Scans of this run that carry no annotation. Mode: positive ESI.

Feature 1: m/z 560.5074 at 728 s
551.302	0.11
550.676	0.09
544.046	0.13
543.294	0.61
542.420	0.16
542.274	0.97
541.356	0.19
527.326	0.15
526.250	0.11
525.238	0.08
517.302	0.09
516.197	0.11
515.240	0.11
513.320	0.11
501.148	0.21
499.211	0.10
482.243	0.10
428.272	0.34
427.328	1.00
411.304	0.12
410.442	0.08
410.119	0.09
409.262	0.52
401.230	0.51
399.394	0.12
393.329	0.37
392.244	0.27
391.241	0.58
383.205	0.14
381.289	0.35
364.349	0.14
349.362	0.16
348.275	0.11
321.169	0.15
285.318	0.10
241.176	0.10

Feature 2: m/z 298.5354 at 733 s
281.072	0.09
280.789	0.11
280.112	0.39
279.899	1.00
278.863	0.07
268.836	0.04
255.054	0.05
254.209	0.05
252.265	0.07
241.897	0.05
232.022	0.05
217.834	0.04
198.990	0.06
186.998	0.12
180.014	0.27
135.115	0.04
131.991	0.04
125.100	0.05
111.084	0.10

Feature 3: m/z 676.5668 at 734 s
660.379	0.21
659.698	0.12
659.400	0.19
659.215	0.13
658.267	0.18
657.621	0.10
657.255	0.29
656.365	0.13
653.737	0.17
643.251	0.21
642.369	0.11
641.360	0.12
639.293	0.09
634.115	0.10
625.746	0.10
619.338	0.13
612.654	0.10
604.366	0.10
600.297	0.18
597.168	0.11
595.196	0.22
589.275	0.11
564.314	0.11
564.124	0.12
563.244	0.50
558.202	0.11
557.350	1.00
549.234	0.12
519.227	0.09
518.345	0.11
482.187	0.11
481.186	0.39
351.180	0.09
350.213	0.13
337.218	0.16
336.124	0.19

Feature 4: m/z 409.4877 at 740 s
391.294	0.26
321.149	0.04
285.164	0.11
270.144	0.26
269.131	1.00
267.143	0.14
266.113	0.04
253.223	0.05
251.151	0.12
245.061	0.05
227.045	0.04
225.128	0.05
215.183	0.05
213.059	0.07
212.101	0.12
211.116	0.55
209.172	0.06
199.120	0.08
175.117	0.07
123.134	0.05

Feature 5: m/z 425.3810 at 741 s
408.300	0.14
407.250	0.37
406.269	0.06
389.129	0.06
383.197	0.06
381.271	0.07
379.349	0.05
367.289	0.05
365.194	0.04
339.108	0.05
337.109	0.07
329.173	0.05
323.110	0.04
319.148	0.09
308.272	0.04
299.170	0.05
286.198	0.19
285.161	1.00
284.213	0.08
283.131	0.05
269.179	0.10
268.158	0.08
267.071	0.22
265.147	0.05
255.143	0.04
249.045	0.05
244.187	0.05
240.116	0.05
239.155	0.07
229.104	0.05
226.100	0.04
225.131	0.05
211.106	0.12
197.129	0.08
185.079	0.06
170.099	0.05

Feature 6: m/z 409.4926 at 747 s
393.292	0.10
392.242	0.21
391.280	0.38
391.027	0.07
375.362	0.08
364.257	0.08
363.242	0.06
362.116	0.07
336.138	0.10
320.062	0.05
310.030	0.09
295.166	0.06
289.220	0.05
283.231	0.12
270.199	0.23
269.132	0.97
267.144	0.12
265.152	0.08
255.246	0.06
251.106	0.09
241.150	0.05
225.093	0.05
223.084	0.06
213.108	0.06
212.087	0.17
211.128	1.00
201.075	0.07
199.102	0.14
197.091	0.05
195.126	0.05
187.102	0.07
169.074	0.06
162.084	0.06
159.153	0.07
138.116	0.09
123.119	0.11

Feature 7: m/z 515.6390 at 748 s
351.212	0.10
350.719	0.39
350.238	1.00

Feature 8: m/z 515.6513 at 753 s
499.290	0.07
498.445	0.07
496.329	0.09
471.249	0.08
458.363	0.22
457.335	1.00
451.095	0.06
435.259	0.06
418.188	0.08
415.238	0.17
351.765	0.04
350.690	0.17
350.203	0.29

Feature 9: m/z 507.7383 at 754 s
491.406	0.30
491.124	0.19
490.348	0.35
490.145	0.41
489.388	0.22
489.174	0.66
488.293	0.34
478.273	0.20
473.090	0.28
472.690	0.22
472.323	0.40
461.165	0.28
449.211	0.22
448.196	0.22
447.245	0.25
439.202	0.20
436.245	0.21
434.304	0.20
427.145	0.48
426.152	0.42
424.264	0.19
421.208	0.21
409.219	0.34
381.178	0.68
375.290	0.25
351.085	0.39
350.096	0.32
343.215	0.20
342.732	0.62
342.245	1.00
341.197	0.23
337.128	0.57
299.161	0.22
278.992	0.19
269.128	0.26
243.136	0.22

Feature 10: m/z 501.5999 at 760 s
493.040	0.21
492.741	0.19
485.316	0.95
484.205	0.25
484.017	0.29
483.486	0.36
483.208	0.80
482.344	1.00
481.944	0.24
467.171	0.29
465.797	0.19
465.313	0.23
457.275	0.35
456.206	0.25
455.201	0.33
454.426	0.21
454.173	0.30
453.504	0.31
443.425	0.29
441.192	0.32
439.198	0.20
438.077	0.26
437.091	0.21
428.227	0.36
424.394	0.26
421.132	0.37
420.295	0.26
413.195	0.21
412.348	0.22
403.352	0.34
402.186	0.51
363.167	0.40
359.156	0.29
332.269	0.20
305.113	0.28
219.046	0.19

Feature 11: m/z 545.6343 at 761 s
535.710	0.14
535.259	0.17
529.392	0.26
529.215	0.66
528.512	0.16
528.325	0.76
527.924	0.20
527.291	1.00
526.201	0.46
525.397	0.13
525.178	0.20
517.351	0.13
505.251	0.13
503.259	0.35
502.015	0.14
501.337	0.28
501.125	0.13
499.173	0.22
487.354	0.32
481.047	0.13
473.096	0.20
471.303	0.21
470.121	0.12
465.240	0.18
464.247	0.15
433.139	0.12
427.275	0.12
418.324	0.17
411.263	0.27
406.341	0.13
397.446	0.30
393.307	0.15
377.206	0.16
360.149	0.17
349.258	0.26
323.232	0.15

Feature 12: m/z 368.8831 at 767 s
363.678	0.22
352.366	0.10
351.240	0.46
350.271	0.10
346.707	0.93
345.709	0.21
344.117	0.13
331.332	0.07
329.147	0.19
327.053	0.09
326.035	0.51
324.208	1.00
317.024	0.25
313.178	0.11
312.178	0.10
308.897	0.12
303.148	0.23
291.210	0.24
288.870	0.12
277.053	0.30
251.126	0.11
237.896	0.10
237.209	0.23
236.084	0.18
229.139	0.40
227.030	0.12
223.083	0.07
191.084	0.12
187.053	0.14
175.959	0.11
172.085	0.21

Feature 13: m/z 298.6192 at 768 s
281.014	0.23
280.026	1.00
279.767	0.16
279.201	0.46
268.331	0.12
255.773	0.08
229.178	0.07
227.209	0.09
201.897	0.08
187.120	0.12
186.119	0.06
185.147	0.06
180.039	0.59
116.116	0.10

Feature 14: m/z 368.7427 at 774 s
358.654	0.23
351.328	0.20
350.188	0.26
349.282	0.42
348.956	0.22
346.105	0.38
344.711	0.35
344.176	0.19
327.040	0.28
324.382	0.79
324.148	1.00
323.073	0.29
317.084	0.22
311.022	0.19
309.065	0.36
304.911	0.28
295.254	0.54
288.057	0.25
285.825	0.21
273.051	0.19
247.192	0.25
237.022	0.20
221.124	0.27
213.061	0.33
172.116	0.24
159.209	0.24
135.099	0.43

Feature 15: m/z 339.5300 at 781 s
322.295	0.22
321.308	1.00
304.295	0.11
303.280	0.26
269.215	0.08
255.208	0.11
241.199	0.12
237.216	0.06
227.106	0.07
223.237	0.05
213.173	0.06
209.185	0.06
205.162	0.05
199.154	0.06
191.158	0.04
185.186	0.06
171.119	0.04
135.151	0.05

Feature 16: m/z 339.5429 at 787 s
322.334	0.11
321.316	1.00
304.275	0.04
303.314	0.29
269.106	0.05
254.999	0.11
240.998	0.07
227.087	0.09
223.168	0.06
219.143	0.06
212.140	0.05
209.142	0.07
205.117	0.04
198.944	0.05
191.173	0.04
171.064	0.06
163.157	0.08
157.100	0.05
149.141	0.04
143.120	0.06
111.109	0.06
107.129	0.04

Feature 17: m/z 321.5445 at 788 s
304.349	0.06
303.273	0.45
291.139	0.07
290.074	1.00
272.135	0.05
265.173	0.07
221.241	0.05
190.024	0.06
178.084	0.05
177.179	0.07
169.130	0.04
163.138	0.05
161.953	0.14
138.088	0.05

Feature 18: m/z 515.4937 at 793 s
436.254	0.09
435.320	0.26
411.318	0.07
396.275	0.17
395.296	1.00
284.254	0.07
283.277	0.08
256.289	0.10

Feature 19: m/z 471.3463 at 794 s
456.178	0.09
455.252	0.09
454.345	0.14
453.303	0.21
452.242	0.08
451.369	0.12
449.161	0.09
444.334	0.12
434.334	0.10
429.180	0.13
428.741	0.13
427.258	0.15
426.741	0.14
426.114	0.11
404.867	0.08
400.251	0.09
392.333	0.27
391.321	1.00
370.794	0.08
363.174	0.16
361.214	0.08
359.206	0.19
357.302	0.15
351.242	0.19
343.263	0.10
339.148	0.07
333.248	0.11
329.229	0.11
309.055	0.08
295.053	0.07
283.928	0.07
249.234	0.09
214.012	0.12
213.056	0.28
181.022	0.08
142.949	0.18

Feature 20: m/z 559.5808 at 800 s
480.270	0.05
479.320	0.24
455.249	0.04
440.331	0.22
439.332	1.00

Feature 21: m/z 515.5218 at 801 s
507.348	0.11
505.953	0.06
499.200	0.04
497.311	0.10
493.794	0.06
491.652	0.04
457.316	0.04
455.208	0.07
453.210	0.04
442.350	0.05
436.330	0.24
435.331	1.00
407.805	0.04
403.067	0.04
396.262	0.07
395.299	0.50
359.023	0.04
311.272	0.06

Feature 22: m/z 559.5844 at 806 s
541.231	0.04
540.406	0.05
540.172	0.06
480.261	0.04
479.331	0.38
441.256	0.04
440.356	0.18
439.351	1.00
239.033	0.05

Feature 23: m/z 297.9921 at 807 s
281.147	0.36
280.062	1.00
279.120	0.26
278.180	0.15
275.222	0.11
270.246	0.17
270.075	0.16
267.248	0.21
261.132	0.18
254.238	0.12
240.099	0.33
228.084	0.11
225.027	0.29
224.193	0.44
221.084	0.10
212.035	0.18
211.098	0.31
210.192	0.39
199.203	0.13
192.084	0.12
186.772	0.23
184.209	0.27
183.917	0.32
182.073	0.12
180.024	0.55
173.023	0.17
165.990	0.17
148.103	0.14
134.115	0.48
124.991	0.12
109.130	0.12

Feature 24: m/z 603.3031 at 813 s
524.376	0.04
523.332	0.24
499.350	0.04
484.341	0.24
483.373	1.00

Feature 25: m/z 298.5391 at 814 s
281.054	0.14
280.122	1.00
279.138	0.20
269.240	0.06
268.210	0.20
257.209	0.14
255.115	0.06
248.872	0.27
238.085	0.07
218.928	0.22
203.022	0.14
182.048	0.07
180.151	0.31
165.990	0.06
165.084	0.16
157.053	0.07
153.032	0.09
145.022	0.07
138.899	0.08
125.053	0.09
112.022	0.09
111.125	0.06

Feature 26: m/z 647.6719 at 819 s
567.378	0.11
529.393	0.06
528.323	0.25
527.366	1.00
483.383	0.05

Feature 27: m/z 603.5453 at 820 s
523.428	0.06
523.270	0.16
485.399	0.04
484.304	0.30
483.319	1.00
265.044	0.05

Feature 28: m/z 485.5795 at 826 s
483.431	0.28
483.116	0.20
480.428	0.26
468.425	0.28
467.335	0.65
466.163	0.65
455.162	0.33
449.284	0.29
445.207	0.26
441.312	1.00
440.929	0.28
440.428	0.37
439.116	0.20
428.491	0.16
422.397	0.28
413.928	0.45
412.272	0.21
394.772	0.35
371.397	0.19
359.180	0.24
358.728	0.20
353.116	0.51
346.272	0.21
329.136	0.38
305.065	0.50
273.272	0.21
263.272	0.21
261.186	0.30
255.170	0.53
239.115	0.25
215.053	0.22
200.147	0.20
197.073	0.33
189.115	0.21
169.147	0.24
159.147	0.25

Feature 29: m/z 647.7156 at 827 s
613.307	0.21
591.314	0.09
567.382	0.08
529.434	0.06
528.314	0.28
527.363	1.00
483.404	0.04
441.284	0.09

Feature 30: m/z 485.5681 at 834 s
475.261	0.35
469.363	0.40
468.323	0.40
467.146	0.86
466.368	1.00
465.245	0.62
451.084	0.31
449.347	0.39
445.316	0.76
443.134	0.89
441.192	0.71
440.321	0.58
439.332	0.44
437.192	0.36
435.149	0.31
429.327	0.80
428.330	0.33
427.373	0.30
424.307	0.29
413.334	0.28
394.388	0.27
394.181	0.32
375.235	0.37
359.651	0.29
353.208	0.48
344.963	0.27
343.100	0.46
316.352	0.28
315.168	0.48
305.205	0.30
273.208	0.26
269.182	0.27
259.231	0.28
256.177	0.38
255.157	0.78
180.960	0.40

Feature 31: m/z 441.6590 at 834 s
439.241	0.28
425.520	0.32
424.299	0.26
423.265	0.84
422.012	0.54
406.266	0.43
405.254	0.48
399.022	0.24
397.261	0.88
395.234	0.55
385.297	0.28
383.178	0.33
372.678	0.25
371.213	0.25
364.265	0.36
343.163	0.36
329.187	0.30
315.227	0.53
309.194	0.82
301.235	0.25
300.091	0.25
271.199	0.27
265.084	0.24
261.115	0.64
245.084	0.48
241.213	0.38
217.162	0.54
205.133	1.00
199.152	0.27
198.116	0.25
178.116	0.28
175.106	0.38
173.119	0.36
159.147	0.35
145.088	0.24
133.063	0.30

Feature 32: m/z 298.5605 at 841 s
281.107	0.06
280.808	0.10
280.108	1.00
279.810	0.37
279.166	0.87
274.803	0.07
271.084	0.05
265.938	0.16
261.117	0.16
257.209	0.07
256.186	0.26
255.240	0.06
253.108	0.23
251.228	0.07
241.124	0.11
229.240	0.05
219.178	0.06
213.146	0.09
210.959	0.05
198.897	0.12
192.116	0.11
186.900	0.18
185.979	0.07
180.027	0.33
177.084	0.16
172.873	0.04
153.051	0.15
148.991	0.08

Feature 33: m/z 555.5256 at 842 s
553.573	0.27
547.706	0.56
547.145	1.00
546.205	0.31
539.265	0.33
538.486	0.31
538.178	0.24
537.324	0.47
535.546	0.24
534.176	0.22
528.149	0.30
527.273	0.47
521.332	0.35
520.517	0.34
511.336	0.20
509.294	0.35
503.303	0.20
499.295	0.25
497.317	0.22
494.151	0.22
493.259	0.29
486.446	0.22
458.185	0.28
425.297	0.26
401.265	0.27
371.175	0.71
349.304	0.23
311.284	0.80
301.138	0.22
300.238	0.24
299.241	0.21
298.333	0.50
297.315	0.57
296.309	0.32
283.221	0.91
270.233	0.48

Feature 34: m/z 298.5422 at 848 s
280.953	0.06
280.054	1.00
279.747	0.30
279.118	0.13
268.240	0.04
263.303	0.05
262.209	0.07
256.990	0.05
253.090	0.06
252.741	0.11
250.022	0.07
228.964	0.08
181.083	0.09
180.033	0.40
170.961	0.07
148.083	0.07
133.011	0.11

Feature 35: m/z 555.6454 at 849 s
547.624	0.39
547.177	0.49
540.219	0.17
539.648	0.29
539.298	1.00
538.454	0.96
537.404	0.27
536.397	0.28
536.197	0.58
528.229	0.27
521.622	0.16
520.550	0.62
519.615	0.18
517.288	0.17
513.062	0.24
511.066	0.18
510.268	0.79
509.325	0.18
499.275	0.22
494.165	0.31
493.233	0.27
491.414	0.18
490.397	0.20
478.219	0.24
423.397	0.19
403.301	0.17
381.199	0.16
372.161	0.23
371.215	0.52
353.112	0.16
327.198	0.43
311.382	0.68
300.201	0.36
298.318	0.48
297.213	0.16
270.228	0.31

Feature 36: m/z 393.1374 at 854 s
375.184	0.06
281.139	0.10
280.086	0.06
279.044	0.76
267.094	0.04
260.760	0.15
260.003	0.10
168.033	0.06
167.002	0.30
150.023	0.14
148.998	1.00
112.854	0.05

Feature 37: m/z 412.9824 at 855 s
404.741	0.06
394.410	0.06
393.312	0.21
367.398	0.05
353.172	0.07
346.678	0.07
302.080	0.11
301.105	1.00
189.009	0.18
171.026	0.09

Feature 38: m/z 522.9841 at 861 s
298.308	1.00
296.343	0.06
271.338	0.11
270.709	0.04
270.299	0.74

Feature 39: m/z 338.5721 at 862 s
322.306	0.15
321.290	1.00
304.331	0.11
303.299	0.77
296.177	0.04
254.247	0.05
247.156	0.05
240.256	0.07
233.152	0.04
219.272	0.05
213.117	0.05
212.175	0.06
205.063	0.04
198.175	0.04
191.149	0.08
177.148	0.06
163.198	0.20
149.101	0.10
138.953	0.05
137.122	0.05
135.084	0.07
111.070	0.09
107.106	0.05

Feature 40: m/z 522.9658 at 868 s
507.249	0.06
506.190	0.05
505.426	0.08
504.227	0.05
503.101	0.11
480.120	0.04
479.284	0.06
478.363	0.07
477.321	0.12
465.195	0.12
463.261	0.15
433.265	0.04
420.294	0.07
418.210	0.06
395.108	0.05
365.131	0.10
353.180	0.10
351.210	0.08
350.182	0.05
322.261	0.04
321.075	0.07
299.316	0.24
298.343	1.00
283.018	0.06
271.324	0.15
270.330	0.91
269.331	0.04
268.331	0.05

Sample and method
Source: Fungi
Instrument: amaZon X
Preparation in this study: Crude extracts of fungal strains in pure culture analysed by UPLC-ESI-MS/MS on an amaZon X ion trap.
This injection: setting: root endosphere isolate; method: UPLC-ESI-MS/MS, amaZon X; material: crude extract of pure fungal culture
Title: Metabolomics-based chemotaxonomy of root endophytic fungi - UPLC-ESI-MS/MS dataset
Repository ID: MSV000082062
